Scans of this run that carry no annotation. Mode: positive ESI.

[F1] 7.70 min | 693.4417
mz,intensity
103.044,24
117.098,73
157.110,24
175.139,60
493.264,25
657.390,30
657.959,26
664.433,40
690.442,39
691.466,27
693.443,999

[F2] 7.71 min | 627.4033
mz,intensity
103.044,19
117.097,32
157.131,16
175.139,26
419.224,18
451.317,13
477.275,13
535.312,13
591.386,47
592.399,20
598.405,19
598.894,12
625.339,14
627.404,999

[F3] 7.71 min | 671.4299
mz,intensity
87.050,19
103.045,17
117.098,34
158.087,14
175.137,37
333.156,29
391.201,17
565.327,15
669.930,17
671.429,999

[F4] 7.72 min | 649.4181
mz,intensity
87.051,12
117.098,19
157.126,12
175.137,44
233.180,14
331.211,20
347.173,27
389.254,22
471.390,22
620.916,14
637.373,12
647.419,12
647.464,19
649.416,999

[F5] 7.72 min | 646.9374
mz,intensity
103.046,655
117.099,999
175.133,442
233.184,464
347.175,502
387.209,437
389.251,579
405.210,786
469.368,955
471.380,513
620.409,535
637.388,508
643.434,470
644.446,497
645.411,535

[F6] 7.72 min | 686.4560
mz,intensity
89.068,34
117.098,45
157.109,23
157.128,37
291.222,24
421.247,26
493.260,26
653.416,31
682.915,35
683.424,32
684.478,35
686.454,999

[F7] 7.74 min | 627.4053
mz,intensity
87.053,14
99.088,9
103.044,19
117.096,42
131.075,11
175.137,19
205.112,10
255.161,12
303.148,11
313.199,23
331.211,9
361.186,20
389.254,9
419.230,8
477.270,13
591.388,21
593.354,14
598.393,11
598.908,9
599.401,9
627.404,999

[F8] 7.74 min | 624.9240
mz,intensity
103.045,271
108.094,147
117.098,474
142.944,152
157.128,175
175.136,427
233.177,188
313.199,265
361.188,258
389.256,233
419.233,188
447.298,203
477.266,154
535.315,299
540.002,177
593.362,239
598.402,235
598.907,220
621.413,342
621.920,179
622.032,999
623.041,369

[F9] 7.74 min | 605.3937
mz,intensity
103.043,19
117.097,14
137.102,16
165.096,315
166.097,27
175.138,37
233.177,17
375.200,24
431.392,49
432.393,15
433.242,15
447.304,14
491.283,29
576.390,30
576.897,23
602.714,14
603.422,21
605.390,999

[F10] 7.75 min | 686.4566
mz,intensity
99.089,51
115.084,42
117.096,54
131.079,46
175.138,45
233.181,61
682.921,103
686.453,999

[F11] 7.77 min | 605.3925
mz,intensity
103.044,20
115.082,15
117.097,16
157.107,13
165.097,296
166.099,39
175.148,12
431.389,24
432.398,13
433.240,17
447.295,12
471.348,21
547.363,13
549.332,19
569.386,17
576.391,20
602.046,13
603.411,45
605.389,999

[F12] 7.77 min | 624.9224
mz,intensity
95.094,181
103.046,181
115.086,135
117.098,281
157.122,166
165.099,191
175.136,163
361.186,161
477.270,200
535.300,146
598.398,250
621.411,335
622.030,999
622.411,154
623.037,284

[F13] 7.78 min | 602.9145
mz,intensity
103.047,114
117.096,314
157.126,90
165.097,999
175.138,314
375.199,106
431.387,145
433.241,138
547.703,84
549.330,86
550.345,84
576.395,110
576.894,113
599.403,113
601.354,93

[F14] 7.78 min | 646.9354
mz,intensity
99.085,119
117.096,119
131.076,142
157.130,94
175.138,146
233.176,98
447.291,89
463.263,165
471.380,999
472.393,155
620.416,106
643.432,311
643.932,158

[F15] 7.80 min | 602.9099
mz,intensity
103.045,327
117.097,322
165.096,999
299.146,224
375.200,322
433.248,377
549.313,467
576.383,435
599.399,445
599.900,240

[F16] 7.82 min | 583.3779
mz,intensity
117.100,32
554.383,66
580.356,29
583.377,999

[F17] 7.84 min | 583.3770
mz,intensity
117.099,27
133.107,28
331.172,28
389.214,26
554.373,34
554.881,31
555.385,25
583.378,999

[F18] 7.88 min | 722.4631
mz,intensity
81.037,27
99.087,36
117.096,97
175.137,34
233.177,53
320.143,24
693.465,28
693.976,28
722.463,999

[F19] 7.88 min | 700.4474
mz,intensity
103.046,21
117.096,55
175.136,32
184.081,21
233.184,20
306.288,21
333.157,25
671.441,42
681.396,22
700.451,999

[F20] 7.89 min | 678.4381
mz,intensity
103.045,30
115.082,25
117.096,60
131.078,27
175.136,68
642.941,29
675.445,24
676.429,25
678.438,999

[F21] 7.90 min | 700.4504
mz,intensity
99.088,13
115.080,13
117.097,46
157.109,16
175.138,32
233.179,24
331.212,13
389.253,15
391.196,16
449.242,16
507.279,13
603.416,14
623.362,18
671.444,21
681.403,20
700.451,999

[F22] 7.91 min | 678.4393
mz,intensity
117.098,61
157.129,19
175.140,28
186.127,24
233.183,16
389.251,26
405.211,22
521.288,29
678.438,999

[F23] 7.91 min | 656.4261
mz,intensity
81.039,18
117.098,35
131.076,18
175.137,48
233.177,21
419.237,17
593.345,20
620.414,20
627.422,21
653.407,17
654.402,23
656.424,999

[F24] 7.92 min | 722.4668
mz,intensity
117.098,77
157.127,25
175.138,58
331.208,26
609.345,27
667.387,27
693.457,56
722.465,999

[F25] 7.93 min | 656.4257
mz,intensity
103.044,13
117.097,42
147.068,15
175.138,44
233.181,16
255.164,13
331.212,11
361.188,16
389.255,10
419.232,18
447.285,12
477.275,13
535.315,18
593.353,26
620.418,15
627.420,28
651.386,12
653.406,23
654.409,10
656.424,999

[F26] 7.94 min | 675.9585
mz,intensity
81.039,254
87.050,194
103.045,330
115.083,229
117.097,584
131.078,272
175.141,325
186.131,269
233.178,365
347.173,367
579.341,272
637.380,385
642.430,196
649.435,337
649.955,206
672.452,999
672.943,231
673.443,221

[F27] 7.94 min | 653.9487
mz,intensity
99.088,271
115.083,206
117.097,999
131.076,212
157.109,250
157.128,263
175.137,386
233.184,233
361.186,277
390.263,209
477.271,236
535.304,310
545.359,228
593.353,206
620.422,215
627.423,478
650.425,543
651.392,206
651.441,334
652.402,418

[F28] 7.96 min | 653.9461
mz,intensity
99.085,281
103.045,388
108.091,402
117.098,864
157.112,516
175.139,871
186.135,309
331.210,441
419.226,291
477.263,359
535.320,423
536.311,302
593.357,579
627.425,295
627.926,608
650.438,999
651.407,629
651.730,302

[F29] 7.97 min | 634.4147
mz,intensity
87.051,25
117.097,49
175.137,29
233.180,24
433.245,21
491.285,21
549.322,24
605.388,14
605.911,17
607.370,19
631.451,19
634.412,999

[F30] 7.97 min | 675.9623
mz,intensity
116.084,179
117.096,439
131.078,166
175.137,237
233.179,169
347.174,158
405.224,175
463.258,181
521.289,206
638.380,173
671.948,389
672.451,999
672.952,518

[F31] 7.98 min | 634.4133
mz,intensity
99.088,15
103.045,20
117.097,31
157.110,13
175.138,23
353.236,23
375.205,20
389.256,18
434.252,15
491.284,17
549.332,26
598.397,13
605.406,15
605.915,14
606.418,15
607.369,25
631.395,29
631.454,28
634.411,999

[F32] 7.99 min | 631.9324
mz,intensity
117.096,975
175.137,999
353.231,655
375.203,454
491.290,449
605.406,884
605.920,693
628.434,722
629.421,363

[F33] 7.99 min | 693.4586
mz,intensity
131.075,78
175.139,54
282.284,48
389.250,58
656.417,102
656.934,41
689.938,78
690.423,45
691.460,312
693.460,999

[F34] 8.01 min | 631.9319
mz,intensity
117.097,584
175.138,776
353.231,638
375.205,611
492.291,420
520.785,404
549.327,425
605.402,765
628.426,999
628.923,978

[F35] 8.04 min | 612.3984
mz,intensity
117.096,40
175.139,37
186.129,45
331.170,26
389.217,29
505.296,43
583.397,63
583.889,25
609.375,30
612.399,999

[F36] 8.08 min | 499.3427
mz,intensity
481.330,26
497.318,82
497.354,126
499.341,999

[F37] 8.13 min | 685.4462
mz,intensity
87.053,22
99.090,14
117.098,48
131.076,18
157.105,12
157.125,14
175.140,60
186.129,20
233.182,24
255.163,17
361.183,26
389.254,14
419.225,12
447.304,16
477.268,16
535.309,24
593.351,20
651.400,19
685.443,999

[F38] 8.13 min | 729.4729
mz,intensity
99.088,22
103.045,21
117.096,68
131.077,28
133.092,23
147.075,17
157.110,29
175.137,63
233.184,26
313.205,26
371.239,24
389.254,26
391.197,21
449.237,17
505.335,17
507.274,19
623.367,26
624.365,17
681.399,30
700.469,22
729.471,999

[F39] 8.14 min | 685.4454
mz,intensity
103.044,19
108.092,11
115.082,14
117.097,48
147.069,11
157.111,13
175.139,30
215.145,10
233.177,12
263.143,10
303.147,10
313.200,16
331.206,10
361.186,13
389.255,20
419.226,19
447.289,10
477.266,21
478.267,12
535.311,25
536.310,10
545.370,13
593.351,24
651.402,17
656.448,18
656.935,15
657.447,10
685.444,999

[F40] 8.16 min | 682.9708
mz,intensity
81.041,315
99.087,557
103.044,631
117.098,999
157.128,446
175.135,982
186.133,332
233.179,647
389.255,696
477.266,635
535.309,393
593.352,598
651.398,655
656.442,328
656.933,397
679.456,893
679.961,405
680.469,471
681.434,381

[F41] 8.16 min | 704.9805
mz,intensity
99.087,114
117.096,221
157.106,123
175.135,245
184.078,344
186.128,101
233.181,164
313.205,153
331.210,122
347.172,119
371.243,93
389.252,128
396.093,129
405.211,107
521.305,127
579.332,132
637.373,108
678.461,145
695.417,96
701.473,999
701.978,356
702.474,190
703.453,97

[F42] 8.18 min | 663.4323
mz,intensity
99.088,18
103.046,24
117.096,61
131.079,18
157.110,22
175.137,28
233.179,21
313.202,15
389.249,18
433.245,22
447.294,17
634.431,18
661.466,14
663.433,999

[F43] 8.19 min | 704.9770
mz,intensity
175.135,133
184.077,475
447.289,133
700.970,257
701.470,999
701.971,517
702.473,138

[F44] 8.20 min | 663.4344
mz,intensity
103.045,57
117.099,35
157.129,25
175.136,50
233.179,27
433.246,39
491.289,22
542.260,27
634.426,28
634.928,29
660.437,25
661.445,21
663.433,999

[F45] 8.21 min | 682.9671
mz,intensity
117.099,215
175.141,280
233.183,270
313.202,205
477.268,215
679.466,999
679.966,327
680.470,249
681.417,237

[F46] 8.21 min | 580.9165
mz,intensity
89.066,493
133.091,805
313.202,524
331.209,500
371.241,568
389.254,999
403.222,475
447.293,668
505.329,843

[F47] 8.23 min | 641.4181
mz,intensity
117.099,86
255.164,25
389.211,31
389.254,32
447.254,28
563.356,27
612.414,54
612.917,23
621.376,23
641.418,999

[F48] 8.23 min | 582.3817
mz,intensity
117.099,72
175.142,113
314.206,70
371.248,87
389.256,95
447.300,111
505.342,95
539.303,68
540.309,70
545.365,82
580.382,64
580.677,72
582.380,999

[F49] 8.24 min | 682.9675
mz,intensity
117.097,349
175.135,196
233.178,228
678.975,194
679.453,999
679.961,413
680.455,245

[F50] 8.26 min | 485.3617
mz,intensity
483.382,124
485.362,999

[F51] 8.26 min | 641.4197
mz,intensity
99.088,25
117.062,25
117.097,29
133.088,19
175.138,29
313.204,18
331.178,32
389.214,29
429.280,20
505.323,21
563.345,27
612.415,57
613.413,18
621.385,21
641.418,999

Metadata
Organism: Mus musculus
Acquired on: impact
Preparation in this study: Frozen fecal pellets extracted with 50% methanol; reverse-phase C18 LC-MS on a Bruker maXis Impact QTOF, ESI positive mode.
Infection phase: pre
Extract: 50% methanol
Material: feces
Time: day 0 post-infection
Health: Chagas disease (infected)
Latitude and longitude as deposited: 32.84 N, 117.26 W
Method: LC-MS C18 positive ESI, maXis Impact
Treatment: Trypanosoma cruzi infection (CL+Luc)
Accession: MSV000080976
